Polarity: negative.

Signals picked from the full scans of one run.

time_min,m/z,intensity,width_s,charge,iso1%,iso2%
1.81,128.036,2.9e1,7,-,-,-
1.81,102.056,8.5e0,4,-,-,-
1.81,100.931,4.1e0,3,-,-,-
1.82,117.933,6.1e0,4,-,-,-
1.83,330.125,2.2e1,5,-,-,-
1.83,152.899,1.9e1,5,-,-,-
1.84,598.146,1.7e1,3,-,-,-
1.84,115.921,1.1e1,4,-,-,-
1.84,120.997,9.1e0,3,-,-,-
1.84,1178.350,7.1e0,4,-,-,-
1.84,582.149,4.1e0,4,-,-,-
1.84,111.009,3.2e0,4,-,-,-
1.85,308.022,1.7e1,3,-,-,-
1.85,102.947,1.1e1,8,-,-,-
1.85,496.938,7.1e0,3,-,-,-
1.86,1177.348,1.5e1,2,-,-,-
1.86,715.996,4.1e0,4,-,-,-
1.87,352.013,2.8e1,3,-,-,-
1.87,671.065,1.1e1,4,-,-,-
1.88,120.994,5.9e0,3,-,-,-
1.88,671.089,4.1e0,5,-,-,-
1.89,669.056,3.6e1,4,-,-,-
1.89,971.177,3.3e1,4,-,-,-
1.89,668.076,3.0e1,3,-,-,-
1.89,272.087,2.5e1,2,-,-,-
1.89,482.094,2.5e1,5,-,-,-
1.89,663.065,2.3e1,4,-,-,-
1.89,341.098,2.2e1,3,-,-,-
1.89,1223.330,1.8e1,4,-,-,-
1.89,480.051,1.0e1,5,-,-,-
1.89,117.928,5.8e0,6,-,-,-
1.89,311.136,3.0e0,4,-,-,-
1.89,708.093,3.0e0,4,-,-,-
1.89,631.175,3.5e1,4,-,-,-
1.89,633.127,3.5e1,4,-,-,-
1.89,650.096,2.4e1,4,-,-,-
1.89,636.120,1.3e1,7,-,-,-
1.89,675.087,9.1e0,3,-,-,-
1.89,700.028,6.1e0,4,-,-,-
1.90,287.960,3.4e1,4,-,-,-
